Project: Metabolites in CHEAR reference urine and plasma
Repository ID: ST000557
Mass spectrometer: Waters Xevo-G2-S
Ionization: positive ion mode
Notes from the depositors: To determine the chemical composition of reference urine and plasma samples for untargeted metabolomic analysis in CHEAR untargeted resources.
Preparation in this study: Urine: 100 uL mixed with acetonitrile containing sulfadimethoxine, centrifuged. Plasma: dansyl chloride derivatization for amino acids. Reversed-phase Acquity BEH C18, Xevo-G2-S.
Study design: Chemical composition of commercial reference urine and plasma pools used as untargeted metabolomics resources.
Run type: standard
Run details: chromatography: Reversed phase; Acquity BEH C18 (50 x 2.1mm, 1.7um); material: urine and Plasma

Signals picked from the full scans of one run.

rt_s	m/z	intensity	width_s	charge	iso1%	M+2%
202	230.088	1.9e2	15	-	-	-
202	280.083	1.1e2	6	-	-	-
203	112.027	3.0e2	18	-	-	-
203	145.082	1.9e2	7	-	-	-
204	257.098	1.7e2	8	-	-	-
205	112.024	3.3e2	44	-	-	-
205	145.046	1.3e2	7	-	-	-
206	171.071	1.8e2	5	-	-	-
206	223.024	9.0e1	8	-	-	-
207	140.012	1.6e2	8	-	-	-
207	155.978	1.5e2	17	-	-	-
209	214.986	2.5e2	9	-	-	-
209	194.107	1.6e2	4	-	-	-
210	160.254	1.9e2	6	-	-	-
210	252.068	1.9e2	12	-	-	-
211	171.152	1.6e2	12	-	-	-
211	146.058	1.3e2	10	-	-	-
212	224.128	1.7e2	10	-	-	-
212	252.088	1.2e2	10	-	-	-
213	139.990	1.7e2	17	-	-	-
213	149.056	1.5e2	18	-	-	-
213	222.099	1.2e2	9	-	-	-
215	149.066	1.7e2	8	-	-	-
216	224.130	1.4e2	5	-	-	-
217	221.007	2.6e2	6	-	-	-
217	200.029	1.7e2	7	-	-	-
217	222.029	1.1e2	7	-	-	-
218	365.130	1.1e2	8	-	-	-
219	142.049	3.1e2	4	-	-	-
219	145.081	2.9e2	5	-	-	-
219	134.066	2.5e2	8	-	-	-
219	134.056	2.2e2	7	-	-	-
219	145.070	1.4e2	16	-	-	-
219	284.969	6.1e1	8	-	-	-
220	200.019	2.1e2	6	-	-	-
220	139.995	1.9e2	8	-	-	-
220	116.047	1.8e2	9	-	-	-
221	476.315	3.3e2	9	-	-	-
221	476.297	3.1e2	8	-	-	-
221	476.334	2.2e2	9	-	-	-
221	477.309	7.5e1	4	-	-	-
222	208.102	9.6e1	5	-	-	-
222	222.035	5.9e1	5	-	-	-
223	163.076	8.2e1	9	-	-	-
224	214.992	1.8e2	14	-	-	-
226	316.129	2.7e2	5	-	-	-
226	149.062	1.8e2	16	-	-	-
228	139.991	1.9e2	6	-	-	-
229	257.112	2.3e2	11	-	-	-
229	200.023	2.0e2	10	-	-	-
230	118.081	2.9e2	11	-	-	-
230	171.151	1.3e2	19	-	-	-
230	199.006	1.1e2	7	-	-	-
233	161.096	3.3e2	6	-	-	-
233	139.996	3.0e2	5	-	-	-
233	224.127	1.6e2	14	-	-	-
233	222.023	1.2e2	7	-	-	-
233	140.069	1.1e2	14	-	-	-
234	222.122	1.6e2	10	-	-	-
234	144.077	1.1e2	9	-	-	-
235	200.019	2.4e2	33	-	-	-
235	236.146	1.7e2	12	-	-	-
236	199.000	1.4e2	19	-	-	-
236	145.047	1.0e2	9	-	-	-
237	181.035	2.4e2	7	-	-	-
240	236.111	1.1e2	8	-	-	-
240	199.014	1.0e2	8	-	-	-
241	236.149	1.8e2	10	-	-	-
242	160.244	1.8e2	16	-	-	-
242	390.278	1.7e2	12	-	-	-
243	144.074	3.2e2	6	-	-	-
243	145.075	1.5e2	12	-	-	-
243	283.945	8.1e1	10	-	-	-
245	117.058	1.1e2	9	-	-	-
246	198.117	2.5e2	8	-	-	-
246	239.070	1.7e2	10	-	-	-
246	114.092	8.7e1	9	-	-	-
247	145.083	1.2e2	9	-	-	-
247	145.057	9.5e1	14	-	-	-
248	224.132	2.2e2	10	-	-	-
248	412.241	1.9e2	9	-	-	-
248	139.989	1.9e2	5	-	-	-
248	236.145	1.6e2	15	-	-	-
248	195.124	1.1e2	10	-	-	-
248	170.073	9.9e1	5	-	-	-
248	222.016	8.4e1	8	-	-	-
249	171.151	1.9e2	6	-	-	-
249	57.147	6.1e1	6	-	-	-
250	214.994	1.5e2	10	-	-	-
250	236.157	1.1e2	8	-	-	-
254	116.055	9.9e1	17	-	-	-
255	337.109	1.8e2	17	-	-	-
255	225.114	9.9e1	9	-	-	-
256	224.118	3.1e2	11	-	-	-
256	194.131	1.8e2	11	-	-	-
256	194.106	1.2e2	6	-	-	-
257	224.128	3.2e2	6	-	-	-
257	263.103	1.8e2	14	-	-	-
257	142.058	1.6e2	7	-	-	-
257	328.025	9.5e1	8	-	-	-
258	200.031	2.1e2	8	-	-	-
258	222.117	1.8e2	11	-	-	-
258	158.020	1.0e2	12	-	-	-
259	412.226	2.6e2	8	-	-	-
259	149.069	1.4e2	11	-	-	-
260	390.225	2.9e2	6	-	-	-
260	412.237	2.4e2	6	-	-	-
260	280.094	2.2e2	13	-	-	-
260	171.156	1.5e2	8	-	-	-
261	390.276	2.3e2	12	-	-	-
262	149.063	2.4e2	16	-	-	-
262	199.006	1.7e2	11	-	-	-
262	139.986	1.5e2	13	-	-	-
263	112.028	2.0e2	7	-	-	-
263	181.041	9.2e1	10	-	-	-
264	337.102	2.6e2	9	-	-	-
264	239.063	1.9e2	8	-	-	-
264	284.965	1.4e2	9	-	-	-
266	134.062	2.5e2	7	-	-	-
266	280.110	1.7e2	7	-	-	-
266	257.128	1.5e2	8	-	-	-
268	112.023	3.2e2	23	-	-	-
268	222.104	1.6e2	8	-	-	-
268	208.103	8.3e1	8	-	-	-
269	215.140	3.2e2	8	-	-	-
269	337.108	3.0e2	8	-	-	-
269	194.108	1.7e2	9	-	-	-
270	200.023	2.8e2	9	-	-	-
271	139.983	8.7e1	10	-	-	-
272	145.078	2.1e2	21	-	-	-
272	161.099	2.1e2	9	-	-	-
273	222.116	3.0e2	21	-	-	-
273	181.032	2.0e2	8	-	-	-
274	234.077	1.6e2	7	-	-	-
275	161.084	2.6e2	6	-	-	-
275	258.125	1.7e2	12	-	-	-
275	236.153	1.7e2	10	-	-	-
275	144.053	1.0e2	10	-	-	-
275	145.086	9.2e1	11	-	-	-
276	116.056	3.2e2	12	-	-	-
276	134.058	2.6e2	10	-	-	-
276	118.096	2.6e2	12	-	-	-
276	160.249	2.5e2	10	-	-	-
276	257.107	2.3e2	10	-	-	-
276	171.158	1.8e2	7	-	-	-
276	157.978	1.2e2	6	-	-	-
276	280.119	7.9e1	10	-	-	-
277	239.062	2.2e2	12	-	-	-
277	158.073	1.2e2	11	-	-	-
278	199.003	1.8e2	8	-	-	-
278	224.126	1.5e2	13	-	-	-
278	222.111	1.5e2	13	-	-	-
278	171.142	8.5e1	7	-	-	-
279	257.092	1.0e2	10	-	-	-
281	139.998	3.1e2	10	-	-	-
281	200.015	1.2e2	22	-	-	-
282	338.123	1.6e2	9	-	-	-
282	222.106	9.1e1	8	-	-	-
283	146.059	2.6e2	5	-	-	-
283	235.091	1.9e2	10	-	-	-
283	390.267	1.4e2	11	-	-	-
284	257.100	3.2e2	8	-	-	-
284	239.080	1.5e2	9	-	-	-
284	124.090	1.4e2	8	-	-	-
285	142.057	2.4e2	16	-	-	-
285	280.085	2.1e2	15	-	-	-
285	123.049	1.8e2	8	-	-	-
285	146.065	1.3e2	22	-	-	-
286	208.101	1.4e2	18	-	-	-
287	139.990	2.4e2	13	-	-	-
287	337.093	2.4e2	8	-	-	-
287	170.071	2.0e2	11	-	-	-
288	200.023	2.0e2	10	-	-	-
288	258.125	1.1e2	7	-	-	-
289	390.247	2.1e2	7	-	-	-
289	144.058	2.0e2	6	-	-	-
289	145.072	1.4e2	8	-	-	-
289	365.117	9.3e1	6	-	-	-
290	144.081	2.5e2	10	-	-	-
290	236.152	1.5e2	8	-	-	-
291	214.124	3.1e2	5	-	-	-
291	116.054	1.4e2	10	-	-	-
292	118.095	3.1e2	19	-	-	-
292	139.983	1.1e2	8	-	-	-
293	257.128	1.5e2	9	-	-	-
296	194.107	1.9e2	8	-	-	-
297	144.064	2.7e2	7	-	-	-
297	178.134	1.1e2	9	-	-	-
297	112.031	9.4e1	8	-	-	-
298	212.099	2.4e2	8	-	-	-
298	234.080	2.1e2	6	-	-	-
298	224.119	2.0e2	8	-	-	-
298	160.252	1.9e2	28	-	-	-
299	170.076	1.3e2	10	-	-	-
299	430.299	1.1e2	7	-	-	-
299	222.021	1.1e2	18	-	-	-
300	181.031	2.4e2	21	-	-	-
300	258.115	1.3e2	9	-	-	-
300	134.065	8.9e1	9	-	-	-
301	222.113	3.0e2	10	-	-	-
